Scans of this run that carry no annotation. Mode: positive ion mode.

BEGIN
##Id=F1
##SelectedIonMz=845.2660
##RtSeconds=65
(150.010, 2) / (166.006, 13) /
(233.044, 2) / (283.050, 3) /
(302.104, 6) / (434.075, 100) /
(435.080, 19) / (436.089, 2)
END

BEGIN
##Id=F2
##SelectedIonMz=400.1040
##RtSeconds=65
(170.041, 34) / (180.084, 100) /
(214.029, 68) / (227.097, 26) /
(228.069, 42) / (239.058, 64) /
(243.096, 32) / (279.117, 32) /
(283.048, 80) / (318.078, 32)
END

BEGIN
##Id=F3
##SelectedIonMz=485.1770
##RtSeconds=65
(86.097, 4) / (195.064, 6) /
(239.057, 30) / (257.069, 5) /
(268.015, 9) / (283.050, 100) /
(284.051, 7) / (312.007, 6) /
(356.137, 16) / (357.145, 4)
END

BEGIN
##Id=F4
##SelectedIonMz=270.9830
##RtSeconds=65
(99.948, 15) / (139.981, 7) /
(141.995, 97) / (157.986, 6) /
(185.984, 100) / (186.983, 22) /
(187.998, 6) / (189.010, 22) /
(190.017, 11) / (191.032, 23)
END

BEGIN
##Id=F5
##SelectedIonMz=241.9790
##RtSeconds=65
(130.043, 25) / (140.984, 34) /
(141.994, 23) / (156.024, 100) /
(157.989, 35) / (174.036, 46) /
(200.012, 72) / (202.029, 71) /
(203.034, 23) / (205.053, 31)
END

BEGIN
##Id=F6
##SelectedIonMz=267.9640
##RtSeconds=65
(125.999, 7) / (136.062, 28) /
(139.982, 18) / (141.994, 100) /
(157.987, 9) / (184.974, 8) /
(185.977, 31) / (185.987, 51) /
(189.010, 7) / (225.042, 6)
END

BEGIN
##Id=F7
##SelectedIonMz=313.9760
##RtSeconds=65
(124.993, 22) / (139.980, 50) /
(141.996, 100) / (157.989, 55) /
(179.002, 24) / (189.008, 27) /
(207.024, 27) / (225.030, 25) /
(230.980, 34) / (241.026, 44)
END

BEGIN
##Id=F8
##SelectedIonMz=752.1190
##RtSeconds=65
(155.972, 10) / (206.045, 23) /
(207.025, 9) / (209.037, 100) /
(250.039, 15) / (268.014, 46) /
(269.016, 10) / (277.940, 10) /
(312.003, 21) / (451.984, 19)
END

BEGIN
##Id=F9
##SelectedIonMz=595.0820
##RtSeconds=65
(195.071, 22) / (239.060, 50) /
(240.065, 9) / (248.985, 10) /
(260.096, 8) / (264.982, 5) /
(282.990, 8) / (283.048, 100) /
(284.052, 17) / (334.041, 7)
END

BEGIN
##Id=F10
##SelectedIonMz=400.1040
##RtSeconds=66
(170.037, 56) / (180.082, 100) /
(214.027, 59) / (228.071, 25) /
(239.059, 39) / (243.092, 30) /
(271.074, 24) / (282.057, 18) /
(283.050, 86) / (300.066, 23)
END

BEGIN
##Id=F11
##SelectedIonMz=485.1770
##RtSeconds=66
(86.095, 4) / (239.061, 43) /
(268.014, 23) / (283.049, 100) /
(284.056, 13) / (310.108, 6) /
(312.001, 11) / (338.134, 4) /
(356.142, 19) / (446.060, 5)
END

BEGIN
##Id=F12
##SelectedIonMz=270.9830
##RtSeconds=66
(72.939, 18) / (99.949, 9) /
(141.995, 83) / (142.996, 11) /
(178.997, 13) / (185.984, 100) /
(189.012, 37) / (190.014, 11) /
(191.030, 20) / (191.039, 9)
END

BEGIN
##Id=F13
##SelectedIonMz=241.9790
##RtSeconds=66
(140.986, 29) / (141.993, 12) /
(156.024, 100) / (160.960, 11) /
(174.031, 34) / (198.031, 14) /
(200.011, 54) / (202.008, 11) /
(202.029, 30) / (205.054, 22)
END

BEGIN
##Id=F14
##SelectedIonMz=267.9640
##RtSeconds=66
(121.957, 6) / (136.061, 34) /
(139.978, 15) / (141.996, 100) /
(157.994, 6) / (182.040, 6) /
(183.937, 6) / (184.982, 6) /
(185.985, 90) / (226.034, 7)
END

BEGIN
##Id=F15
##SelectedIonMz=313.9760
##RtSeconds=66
(139.979, 65) / (140.986, 43) /
(141.994, 100) / (151.006, 31) /
(155.975, 28) / (185.985, 41) /
(189.011, 43) / (207.020, 34) /
(225.030, 52) / (241.026, 56)
END

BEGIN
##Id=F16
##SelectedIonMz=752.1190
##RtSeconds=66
(151.007, 13) / (206.047, 11) /
(209.036, 100) / (210.036, 13) /
(211.907, 11) / (212.914, 10) /
(268.014, 69) / (283.049, 13) /
(312.001, 23) / (451.985, 27)
END

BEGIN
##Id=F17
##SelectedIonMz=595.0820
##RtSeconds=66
(199.964, 12) / (239.060, 66) /
(240.063, 8) / (248.986, 8) /
(266.999, 12) / (280.969, 8) /
(283.049, 100) / (284.058, 16) /
(305.958, 16) / (433.042, 9)
END

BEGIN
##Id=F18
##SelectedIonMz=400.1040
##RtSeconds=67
(170.039, 43) / (180.084, 23) /
(195.070, 18) / (214.030, 100) /
(228.069, 34) / (238.066, 26) /
(271.090, 23) / (283.049, 74) /
(300.067, 38) / (318.075, 19)
END

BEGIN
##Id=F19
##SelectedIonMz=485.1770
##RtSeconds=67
(195.068, 8) / (239.061, 48) /
(257.059, 10) / (268.014, 37) /
(283.049, 100) / (283.065, 19) /
(284.056, 11) / (312.004, 13) /
(322.053, 5) / (356.138, 15)
END

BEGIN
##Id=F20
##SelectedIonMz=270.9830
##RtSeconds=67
(123.984, 13) / (124.993, 14) /
(139.978, 24) / (141.996, 74) /
(157.990, 12) / (183.018, 12) /
(185.984, 100) / (189.011, 29) /
(191.033, 42) / (207.018, 13)
END

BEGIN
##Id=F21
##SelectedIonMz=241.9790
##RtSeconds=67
(112.033, 14) / (130.044, 6) /
(140.987, 12) / (156.023, 100) /
(156.980, 7) / (174.034, 19) /
(198.024, 8) / (200.012, 67) /
(202.028, 26) / (202.988, 7)
END

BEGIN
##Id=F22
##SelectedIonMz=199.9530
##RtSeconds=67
(97.966, 25) / (106.991, 23) /
(116.976, 92) / (156.028, 21) /
(157.989, 34) / (158.039, 24) /
(158.987, 100) / (159.023, 23) /
(173.069, 18) / (184.052, 19)
END

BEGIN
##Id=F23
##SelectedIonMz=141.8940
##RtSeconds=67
(60.982, 5) / (60.988, 21) /
(78.998, 3) / (100.957, 8) /
(102.014, 100) / (102.951, 3) /
(116.014, 3) / (120.028, 8) /
(126.037, 3) / (127.057, 4)
END

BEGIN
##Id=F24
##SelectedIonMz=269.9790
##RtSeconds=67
(129.017, 14) / (141.994, 100) /
(184.054, 15) / (184.978, 30) /
(185.984, 100) / (228.048, 14) /
(229.028, 14) / (231.043, 25) /
(251.983, 15) / (252.053, 20)
END

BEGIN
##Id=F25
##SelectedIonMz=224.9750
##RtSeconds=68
(97.967, 8) / (126.001, 8) /
(139.979, 27) / (139.999, 9) /
(141.994, 100) / (142.903, 15) /
(142.993, 7) / (183.930, 18) /
(184.054, 8) / (185.983, 60)
END

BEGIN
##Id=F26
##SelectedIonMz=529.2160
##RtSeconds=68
(139.974, 3) / (239.060, 35) /
(240.062, 5) / (268.012, 12) /
(282.993, 4) / (283.050, 100) /
(283.255, 5) / (284.053, 6) /
(301.006, 3) / (484.975, 3)
END

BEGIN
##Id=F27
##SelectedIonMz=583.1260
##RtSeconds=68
(200.038, 11) / (239.057, 48) /
(283.050, 100) / (284.056, 14) /
(285.068, 17) / (349.860, 11) /
(410.066, 17) / (454.058, 96) /
(455.062, 17) / (455.088, 13)
END

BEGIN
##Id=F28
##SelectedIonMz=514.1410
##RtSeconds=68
(151.003, 15) / (177.992, 21) /
(211.012, 16) / (239.061, 20) /
(268.013, 100) / (283.053, 30) /
(311.995, 44) / (312.017, 20) /
(313.000, 20) / (342.945, 20)
END

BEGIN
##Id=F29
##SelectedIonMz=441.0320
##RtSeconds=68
(112.957, 8) / (139.974, 8) /
(148.990, 16) / (151.008, 15) /
(155.974, 13) / (268.012, 100) /
(269.014, 9) / (283.046, 16) /
(311.998, 22) / (312.009, 9)
END

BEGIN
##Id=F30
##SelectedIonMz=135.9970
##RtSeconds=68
(78.032, 5) / (81.045, 8) /
(94.044, 6) / (96.961, 100) /
(97.960, 4) / (98.954, 14) /
(109.048, 9) / (119.034, 24) /
(122.021, 16) / (123.069, 4)
END

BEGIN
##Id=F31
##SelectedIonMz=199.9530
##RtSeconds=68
(106.992, 36) / (114.047, 18) /
(116.977, 46) / (157.989, 18) /
(158.008, 35) / (158.038, 25) /
(158.064, 23) / (158.989, 100) /
(159.022, 47) / (184.023, 19)
END

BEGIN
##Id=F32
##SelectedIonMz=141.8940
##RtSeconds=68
(60.989, 10) / (99.956, 3) /
(100.959, 5) / (102.013, 100) /
(103.016, 6) / (104.955, 4) /
(118.970, 2) / (120.022, 5) /
(124.026, 2) / (124.040, 4)
END

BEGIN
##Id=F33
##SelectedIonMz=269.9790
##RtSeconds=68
(128.034, 18) / (141.994, 100) /
(159.022, 19) / (167.028, 14) /
(184.979, 38) / (185.985, 99) /
(189.009, 14) / (228.046, 21) /
(231.043, 12) / (252.999, 15)
END

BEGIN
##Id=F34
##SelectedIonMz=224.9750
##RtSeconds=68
(97.969, 20) / (139.979, 31) /
(141.995, 100) / (142.906, 17) /
(154.042, 7) / (183.932, 21) /
(183.973, 20) / (185.984, 59) /
(187.020, 13) / (198.034, 9)
END

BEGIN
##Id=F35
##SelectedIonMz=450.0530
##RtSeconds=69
(111.047, 45) / (199.992, 42) /
(202.000, 38) / (230.997, 36) /
(249.004, 100) / (293.030, 48) /
(303.015, 74) / (366.258, 53) /
(410.247, 87) / (434.246, 57)
END

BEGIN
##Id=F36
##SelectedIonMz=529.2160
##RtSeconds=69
(195.069, 11) / (239.058, 53) /
(268.012, 21) / (282.996, 12) /
(283.049, 100) / (284.049, 15) /
(312.010, 9) / (362.986, 15) /
(363.956, 9) / (439.027, 11)
END

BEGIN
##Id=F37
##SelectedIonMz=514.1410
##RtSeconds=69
(112.956, 28) / (155.976, 20) /
(165.998, 20) / (167.996, 22) /
(268.013, 100) / (269.012, 15) /
(283.050, 31) / (338.072, 15) /
(385.088, 18) / (413.043, 18)
END

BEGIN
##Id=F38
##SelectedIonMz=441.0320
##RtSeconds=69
(112.954, 7) / (122.976, 8) /
(139.979, 7) / (151.007, 10) /
(155.969, 10) / (165.996, 7) /
(268.014, 100) / (269.012, 10) /
(283.051, 8) / (312.006, 33)
END

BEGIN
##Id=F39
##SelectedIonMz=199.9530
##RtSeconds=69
(106.991, 26) / (116.976, 66) /
(139.981, 22) / (140.954, 36) /
(158.001, 43) / (158.013, 21) /
(158.038, 32) / (158.985, 100) /
(159.002, 30) / (159.021, 68)
END

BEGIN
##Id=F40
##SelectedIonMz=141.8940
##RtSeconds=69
(60.987, 16) / (100.950, 6) /
(102.013, 100) / (102.070, 7) /
(102.957, 2) / (103.019, 3) /
(104.018, 3) / (120.022, 3) /
(123.024, 4) / (124.034, 7)
END

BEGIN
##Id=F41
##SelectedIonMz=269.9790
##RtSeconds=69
(91.063, 28) / (139.978, 45) /
(141.993, 89) / (184.058, 33) /
(184.975, 34) / (185.991, 100) /
(207.996, 40) / (228.964, 36) /
(231.045, 65) / (252.049, 30)
END

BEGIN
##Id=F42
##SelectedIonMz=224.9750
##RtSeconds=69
(97.970, 13) / (137.962, 8) /
(139.981, 19) / (141.994, 100) /
(142.907, 9) / (142.947, 8) /
(182.043, 9) / (183.931, 20) /
(184.055, 14) / (185.985, 55)
END

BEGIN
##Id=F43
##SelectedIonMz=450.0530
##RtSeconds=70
(157.989, 70) / (190.989, 76) /
(200.000, 100) / (242.977, 90) /
(303.013, 74) / (317.021, 87) /
(390.267, 70) / (410.243, 70) /
(434.239, 62) / (434.259, 53)
END

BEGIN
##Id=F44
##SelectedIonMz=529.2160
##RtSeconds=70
(239.064, 22) / (268.008, 17) /
(282.942, 12) / (283.000, 9) /
(283.048, 100) / (283.231, 10) /
(292.875, 14) / (311.995, 9) /
(440.315, 10) / (463.311, 11)
END

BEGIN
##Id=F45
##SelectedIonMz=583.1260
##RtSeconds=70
(239.060, 12) / (257.077, 16) /
(267.847, 12) / (268.010, 10) /
(283.050, 100) / (338.150, 9) /
(352.920, 20) / (397.945, 10) /
(445.063, 10) / (454.053, 63)
END

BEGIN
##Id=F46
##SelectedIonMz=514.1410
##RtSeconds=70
(140.988, 41) / (169.016, 24) /
(223.032, 26) / (268.003, 44) /
(268.015, 100) / (273.117, 20) /
(283.050, 22) / (381.941, 23) /
(420.894, 23) / (434.228, 22)
END

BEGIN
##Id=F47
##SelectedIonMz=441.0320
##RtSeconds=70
(112.956, 22) / (117.051, 20) /
(140.988, 13) / (151.005, 11) /
(155.975, 21) / (268.013, 100) /
(269.008, 13) / (283.047, 10) /
(311.997, 28) / (312.009, 14)
END

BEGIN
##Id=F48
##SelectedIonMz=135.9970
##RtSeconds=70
(55.936, 13) / (82.036, 7) /
(96.962, 100) / (97.962, 8) /
(108.055, 6) / (119.036, 62) /
(121.027, 8) / (122.022, 70) /
(128.952, 19) / (136.001, 8)
END

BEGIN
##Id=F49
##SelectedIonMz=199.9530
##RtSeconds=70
(88.982, 23) / (102.999, 15) /
(106.992, 46) / (114.999, 24) /
(116.976, 63) / (140.980, 26) /
(157.999, 75) / (158.038, 21) /
(158.988, 100) / (159.024, 67)
END

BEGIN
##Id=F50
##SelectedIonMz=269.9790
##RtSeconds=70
(139.976, 25) / (140.988, 24) /
(141.991, 64) / (142.001, 22) /
(156.023, 18) / (183.022, 21) /
(185.986, 56) / (228.042, 100) /
(228.978, 21) / (231.048, 76)
END

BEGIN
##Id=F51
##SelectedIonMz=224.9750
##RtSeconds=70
(128.031, 16) / (139.979, 22) /
(140.949, 14) / (141.995, 100) /
(142.906, 18) / (142.989, 12) /
(183.932, 20) / (184.050, 20) /
(185.985, 53) / (187.018, 11)
END

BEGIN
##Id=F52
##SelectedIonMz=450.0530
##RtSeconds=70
(200.003, 45) / (210.949, 51) /
(242.993, 56) / (261.006, 63) /
(303.012, 100) / (304.014, 62) /
(330.022, 54) / (410.250, 63) /
(411.249, 52) / (434.249, 54)
END

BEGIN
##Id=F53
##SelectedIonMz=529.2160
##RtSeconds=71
(225.823, 28) / (239.060, 43) /
(240.064, 27) / (267.914, 41) /
(268.007, 24) / (283.051, 100) /
(287.972, 26) / (294.138, 29) /
(399.107, 26) / (496.414, 28)
END

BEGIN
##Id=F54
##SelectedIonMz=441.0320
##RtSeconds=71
(112.948, 23) / (151.008, 18) /
(154.964, 11) / (155.974, 11) /
(165.993, 11) / (197.971, 17) /
(205.001, 14) / (239.064, 13) /
(268.014, 100) / (312.004, 29)
END

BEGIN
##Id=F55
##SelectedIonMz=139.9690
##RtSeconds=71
(78.036, 8) / (94.030, 14) /
(98.961, 18) / (100.956, 11) /
(102.010, 85) / (112.037, 8) /
(116.916, 12) / (120.020, 9) /
(122.024, 100) / (123.026, 13)
END

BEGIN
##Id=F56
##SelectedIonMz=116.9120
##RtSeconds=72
(61.681, 8) / (89.026, 11) /
(102.006, 26) / (102.018, 100)
END

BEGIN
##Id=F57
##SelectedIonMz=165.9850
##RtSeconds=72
(96.961, 16) / (122.060, 16) /
(128.950, 13) / (134.014, 6) /
(148.037, 64) / (148.132, 9) /
(149.044, 15) / (150.045, 18) /
(150.059, 100) / (151.061, 10)
END

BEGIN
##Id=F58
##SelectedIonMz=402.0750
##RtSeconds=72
(170.038, 100) / (214.027, 96) /
(252.042, 20) / (282.056, 49) /
(300.060, 39) / (300.073, 26) /
(345.009, 27) / (345.026, 42) /
(346.028, 24) / (363.021, 24)
END

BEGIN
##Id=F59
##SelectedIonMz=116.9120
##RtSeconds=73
(60.984, 31) / (61.006, 39) /
(61.012, 13) / (90.037, 11) /
(102.009, 37) / (102.016, 100) /
(102.083, 10)
END

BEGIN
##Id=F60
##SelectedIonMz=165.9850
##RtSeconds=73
(92.050, 4) / (96.959, 11) /
(122.059, 8) / (123.062, 4) /
(148.042, 46) / (149.015, 8) /
(149.044, 16) / (150.056, 100) /
(151.061, 4) / (152.050, 5)
END

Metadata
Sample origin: Lecanicillium psalliotae
Instrument: Xevo TQ MS
Study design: Pure cultures of the hyperparasitic fungus Lecanicillium psalliotae were grown on different solid substrates (oats, brown rice, white rice, coffee) to compare their metabolite profiles. Runs include blanks and a pooled QC.
Strain: H35
Medium: oats
Study: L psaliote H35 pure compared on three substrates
